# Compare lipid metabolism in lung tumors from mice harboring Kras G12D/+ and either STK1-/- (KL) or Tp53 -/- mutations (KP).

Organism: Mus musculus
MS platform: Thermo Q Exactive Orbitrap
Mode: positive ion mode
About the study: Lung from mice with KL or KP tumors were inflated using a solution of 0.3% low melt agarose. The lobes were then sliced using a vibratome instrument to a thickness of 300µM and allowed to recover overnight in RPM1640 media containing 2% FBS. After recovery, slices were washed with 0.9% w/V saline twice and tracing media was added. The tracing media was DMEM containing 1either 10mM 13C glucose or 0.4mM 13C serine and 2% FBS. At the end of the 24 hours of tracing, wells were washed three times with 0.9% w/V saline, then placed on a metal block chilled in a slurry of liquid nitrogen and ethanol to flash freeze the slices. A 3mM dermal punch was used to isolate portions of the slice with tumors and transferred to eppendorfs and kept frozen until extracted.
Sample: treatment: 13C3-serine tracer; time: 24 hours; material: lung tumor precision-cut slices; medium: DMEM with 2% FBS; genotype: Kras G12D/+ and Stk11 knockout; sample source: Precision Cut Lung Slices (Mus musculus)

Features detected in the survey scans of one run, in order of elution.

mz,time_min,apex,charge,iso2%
812.617,13.22,1.0e6,-,-
866.840,13.22,9.0e5,-,-
1000.813,13.22,8.6e5,1,-
838.768,13.22,8.0e5,-,-
959.875,13.22,7.0e5,-,-
710.572,13.23,8.4e6,1,14
904.736,13.23,3.2e6,-,-
666.546,13.23,1.8e6,1,-
621.601,13.23,1.5e6,1,-
862.826,13.23,1.0e6,-,-
1276.354,13.23,8.7e5,1,-
693.545,13.23,8.1e5,-,-
979.851,13.23,7.4e5,-,-
716.603,13.23,7.3e5,-,-
664.624,13.24,6.4e6,1,15
698.255,13.24,3.1e6,1,39
1098.774,13.24,1.6e6,1,-
905.819,13.24,1.3e6,-,-
608.527,13.24,1.2e6,-,-
878.791,13.24,9.2e5,-,-
657.486,13.24,9.0e5,-,-
863.811,13.24,8.3e5,-,-
932.808,13.24,7.9e5,-,-
880.736,13.24,7.2e5,1,-
834.754,13.24,6.9e5,-,-
1136.804,13.25,4.1e6,1,24
806.648,13.25,2.0e6,1,-
909.814,13.25,1.5e6,1,91
996.801,13.25,1.1e6,-,-
932.864,13.25,1.1e6,1,-
881.778,13.25,1.1e6,-,-
613.519,13.25,1.1e6,-,-
891.811,13.25,9.7e5,-,-
867.843,13.25,9.4e5,-,-
598.541,13.26,7.7e6,1,10
563.503,13.26,7.5e6,1,10
848.616,13.26,7.4e6,1,21
766.655,13.26,6.1e6,1,46
641.512,13.26,5.7e6,1,-
722.681,13.26,3.9e6,-,-
775.669,13.26,3.8e6,1,21
905.739,13.26,1.8e6,-,-
999.812,13.26,1.1e6,-,-
626.572,13.26,1.0e6,-,-
859.816,13.26,9.9e5,1,-
859.755,13.26,8.8e5,-,-
628.529,13.26,7.7e5,-,-
614.587,13.26,7.0e5,-,-
619.530,13.27,7.9e6,1,11
732.591,13.27,7.7e6,1,-
1074.774,13.27,4.1e6,1,23
846.637,13.27,2.6e6,1,-
901.727,13.27,2.3e6,1,-
920.710,13.27,1.4e6,1,-
907.808,13.27,1.0e6,1,-
917.700,13.27,9.6e5,-,-
718.610,13.27,2.2e6,1,-
632.597,13.27,1.4e6,1,-
604.602,13.27,1.1e6,1,-
857.809,13.27,1.0e6,-,-
582.582,13.27,7.0e5,-,-
745.622,13.28,3.7e6,1,-
723.685,13.28,2.4e6,-,-
682.634,13.28,1.3e6,1,-
648.556,13.28,1.2e6,-,-
828.647,13.28,9.4e5,1,-
622.613,13.28,7.7e5,-,-
1026.774,13.28,7.5e5,-,-
541.539,13.28,7.4e5,-,-
686.572,13.29,8.4e6,1,12
801.686,13.29,5.7e6,1,38
1521.228,13.29,1.4e6,1,-
540.535,13.29,1.1e6,-,-
1611.317,13.29,9.6e5,1,-
1574.330,13.30,6.1e6,1,68
851.670,13.30,1.1e6,-,-
1561.299,13.31,7.9e5,1,-
630.618,13.32,1.4e6,-,-
648.629,13.32,1.3e6,-,-
669.545,13.32,1.1e6,1,-
631.622,13.32,9.3e5,-,-
792.671,13.33,5.5e6,1,38
1545.230,13.33,1.4e6,1,-
631.549,13.33,8.8e5,-,-
1637.332,13.33,8.0e5,1,-
1576.279,13.33,7.6e5,-,-
1584.316,13.34,1.5e6,1,52
1624.349,13.34,1.0e6,1,-
1547.246,13.34,2.5e6,-,-
818.699,13.34,2.2e6,-,-
830.606,13.34,1.3e6,-,-
1549.254,13.34,1.3e6,-,-
1533.263,13.34,8.3e5,1,-
1636.422,13.35,2.2e6,1,-
630.546,13.36,1.8e6,-,-
1649.347,13.36,1.5e6,1,-
832.658,13.36,1.4e6,-,-
1573.260,13.36,8.7e5,-,-
553.575,13.36,7.0e5,-,-
1575.275,13.37,7.5e5,-,-
838.677,13.38,1.5e6,-,-
749.589,13.38,9.2e5,-,-
1051.779,13.38,7.4e5,-,-
594.582,13.39,5.6e6,1,21
576.571,13.39,5.0e6,1,17
1648.343,13.39,1.9e6,-,-
1603.308,13.39,1.9e6,1,56
1593.268,13.39,1.7e6,1,65
1635.420,13.39,1.6e6,-,-
852.645,13.39,1.6e6,-,-
831.607,13.39,1.2e6,-,-
552.572,13.39,1.2e6,-,-
821.734,13.39,9.9e5,-,-
833.157,13.39,9.5e5,-,-
747.572,13.39,6.8e5,-,-
1548.251,13.40,2.4e6,-,-
1679.341,13.40,1.2e6,1,-
1637.854,13.40,9.1e5,-,-
1232.015,13.40,8.9e5,-,-
1026.774,13.40,1.1e6,-,-
766.573,13.40,7.2e5,-,-
778.576,13.40,6.8e5,-,-
824.614,13.41,4.9e6,-,-
618.546,13.41,3.2e6,-,-
851.640,13.41,2.9e6,-,-
525.488,13.41,1.5e6,-,-
542.514,13.41,1.3e6,1,-
840.648,13.41,9.6e5,-,-
756.589,13.42,3.2e6,1,-
848.651,13.42,3.2e6,1,-
846.622,13.42,7.7e5,-,-
812.617,13.43,7.7e5,-,-
726.545,13.43,6.9e5,-,-
825.621,13.44,2.7e6,1,-
768.554,13.44,1.4e6,-,-
907.806,13.44,9.2e5,-,-
904.737,13.45,2.4e6,1,-
901.727,13.45,1.5e6,-,-
909.814,13.45,1.2e6,-,-
641.512,13.45,8.6e5,-,-
806.761,13.45,7.9e5,-,-
730.538,13.45,7.8e5,-,-
800.654,13.46,5.7e6,-,-
806.607,13.46,5.2e6,1,24
788.616,13.46,3.3e6,-,-
629.571,13.46,2.7e6,1,-
626.636,13.46,1.7e6,-,-
594.545,13.46,1.5e6,-,-
606.545,13.46,1.4e6,-,-
649.623,13.46,1.3e6,-,-
608.625,13.46,1.1e6,-,-
753.563,13.46,9.2e5,-,-
788.543,13.46,8.1e5,-,-
785.652,13.46,7.9e5,-,-
648.556,13.47,2.2e6,1,-
874.670,13.47,2.1e6,-,-
708.545,13.47,8.3e5,-,-
878.791,13.47,7.8e5,-,-
651.553,13.47,7.6e6,1,-
1155.048,13.47,5.8e6,1,35
861.764,13.47,3.0e6,-,-
869.849,13.47,1.3e6,-,-
600.556,13.47,1.1e6,-,-
744.590,13.47,1.1e6,-,-
955.757,13.47,7.7e5,-,-
891.811,13.48,1.4e6,-,-
877.876,13.48,8.4e5,-,-
774.601,13.49,4.0e6,1,-
801.658,13.49,2.7e6,-,-
589.519,13.49,1.7e6,-,-
875.673,13.49,1.4e6,-,-
911.822,13.49,8.8e5,-,-
757.555,13.49,8.3e5,-,-
600.520,13.50,7.8e6,-,-
782.607,13.50,5.0e6,1,-
624.556,13.50,2.8e6,1,-
758.605,13.50,1.7e6,-,-
862.769,13.50,1.7e6,-,-
557.522,13.50,7.7e5,-,-
769.592,13.50,6.9e5,-,-
590.522,13.51,1.2e6,-,-
902.730,13.51,1.2e6,-,-
875.871,13.51,1.2e6,-,-
1630.328,13.51,8.5e5,-,-
794.605,13.51,7.9e5,-,-
1117.993,13.52,3.3e6,1,39
838.632,13.52,1.7e6,-,-
910.820,13.52,1.4e6,-,-
914.851,13.52,1.1e6,-,-
565.459,13.52,1.1e6,-,-
802.660,13.52,1.0e6,-,-
960.878,13.52,8.7e5,-,-
836.698,13.52,8.1e5,-,-
620.561,13.52,8.0e5,-,-
850.633,13.52,7.0e5,-,-
788.689,13.53,7.6e6,-,-
549.487,13.53,6.0e6,1,-
786.683,13.53,6.0e6,1,-
857.808,13.53,3.0e6,1,79
867.842,13.53,2.1e6,-,-
